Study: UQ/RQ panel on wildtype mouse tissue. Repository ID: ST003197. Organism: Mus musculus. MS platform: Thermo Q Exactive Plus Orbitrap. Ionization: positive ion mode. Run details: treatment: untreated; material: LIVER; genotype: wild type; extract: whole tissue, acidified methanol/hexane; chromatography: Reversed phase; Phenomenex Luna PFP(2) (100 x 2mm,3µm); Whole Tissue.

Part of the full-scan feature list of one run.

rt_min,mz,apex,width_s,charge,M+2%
10.02,813.526,2.5e5,5,-,-
10.02,909.544,1.7e5,5,-,-
10.02,876.445,1.3e5,2,1,-
10.02,898.560,1.0e5,3,1,-
10.02,778.542,9.1e4,3,1,-
10.02,834.482,8.2e4,2,1,-
10.02,848.546,7.3e4,3,-,-
10.02,866.429,7.0e4,2,-,-
10.02,858.526,6.2e4,3,-,-
10.03,805.555,7.3e5,5,-,-
10.03,856.586,9.3e4,3,-,-
10.03,897.545,8.9e4,3,-,-
10.03,830.565,6.8e5,5,1,-
10.03,855.571,1.5e5,5,-,-
10.03,762.497,6.6e5,5,-,-
10.03,754.536,1.9e5,5,1,-
10.05,902.584,6.7e4,51,-,-
10.05,876.567,1.1e5,24,-,-
10.06,820.526,4.3e5,2,1,-
10.06,844.525,3.3e5,2,1,-
10.06,846.539,2.1e5,2,1,-
10.06,796.527,1.1e5,1,-,-
10.06,870.552,1.1e5,2,1,-
10.06,824.461,7.8e4,3,1,26
10.06,778.465,1.2e5,1,-,-
10.06,798.536,9.6e4,2,1,-
10.06,802.473,3.2e5,3,1,-
10.16,786.602,8.6e5,9,-,-
10.16,600.507,1.4e5,49,-,-
10.21,740.523,5.3e6,46,1,-
10.22,690.507,1.2e5,40,-,-
10.23,885.551,7.2e4,57,-,-
10.29,703.576,1.1e5,52,-,-
10.33,704.582,6.2e4,46,-,-
10.34,816.558,6.5e4,48,-,-
10.44,788.516,1.4e5,48,-,-
10.49,749.530,1.3e5,46,-,-
10.50,762.480,1.5e5,1,-,-
10.51,748.526,2.6e5,45,-,-
10.51,762.500,1.3e5,14,-,-
10.51,812.528,1.0e5,6,-,-
10.60,812.539,1.1e5,16,-,-
10.84,762.601,1.0e5,46,-,-
10.85,812.543,1.1e5,20,-,-
10.90,885.516,6.9e4,2,-,-
10.91,886.505,7.3e4,9,-,-
10.91,772.441,7.5e4,6,-,-
10.91,820.442,7.2e4,7,-,-
10.93,862.493,9.3e4,10,1,-
10.93,860.494,1.1e5,11,-,-
10.93,884.498,7.8e4,10,-,-
10.93,822.442,1.1e5,8,-,-
10.93,910.516,6.5e4,18,-,-
10.94,823.441,7.7e4,9,1,-
10.99,861.493,1.2e5,11,-,-
10.99,885.507,8.7e4,10,-,-
11.28,812.544,1.1e5,10,-,-
